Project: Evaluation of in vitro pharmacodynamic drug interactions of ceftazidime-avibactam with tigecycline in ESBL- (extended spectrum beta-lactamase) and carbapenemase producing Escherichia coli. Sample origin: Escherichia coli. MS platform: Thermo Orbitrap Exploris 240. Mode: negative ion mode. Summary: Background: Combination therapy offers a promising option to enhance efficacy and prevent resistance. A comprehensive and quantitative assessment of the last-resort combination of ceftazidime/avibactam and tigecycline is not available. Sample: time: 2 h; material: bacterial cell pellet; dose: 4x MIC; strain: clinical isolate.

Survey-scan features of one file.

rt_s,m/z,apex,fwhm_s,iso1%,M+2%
1120,196.910,8.6e4,62,-,-
1121,61.018,2.0e6,5,-,-
1122,192.912,3.0e5,74,-,-
1122,196.905,9.2e4,43,-,-
1123,195.906,9.4e5,65,-,-
1123,167.837,7.2e5,3,-,-
1123,61.018,2.1e6,2,-,-
1123,171.832,2.9e5,60,-,-
1125,106.041,2.1e6,3,-,-
1125,83.025,9.1e5,3,-,-
1125,236.953,8.4e5,82,-,-
1126,167.837,7.1e5,3,-,-
1126,109.041,9.6e5,4,-,-
1126,107.036,6.7e5,4,-,-
1126,132.057,4.8e5,4,-,-
1126,124.052,4.5e5,4,5,-
1126,107.045,4.2e5,3,-,-
1126,130.041,3.3e5,3,-,-
1126,133.052,2.9e5,4,-,-
1126,131.037,2.7e5,3,-,-
1126,65.999,2.7e5,4,-,-
1126,148.052,2.3e5,4,-,-
1126,136.052,2.2e5,4,-,-
1126,118.041,2.2e5,4,-,-
1126,134.036,2.1e5,4,-,-
1126,105.046,2.0e5,4,-,-
1126,110.036,2.0e5,4,-,-
1126,150.068,1.9e5,4,-,-
1126,121.052,1.8e5,4,-,-
1126,147.068,1.7e5,4,-,-
1126,107.025,1.5e5,4,-,-
1126,122.036,1.5e5,4,-,-
1126,66.010,1.4e5,4,-,-
1126,149.047,1.1e5,3,-,-
1126,108.020,1.0e5,4,-,-
1126,146.073,8.8e4,4,-,-
1126,90.010,8.7e4,4,-,-
1126,121.041,8.1e4,4,-,-
1126,81.046,8.1e4,5,-,-
1127,73.030,6.3e5,18,-,-
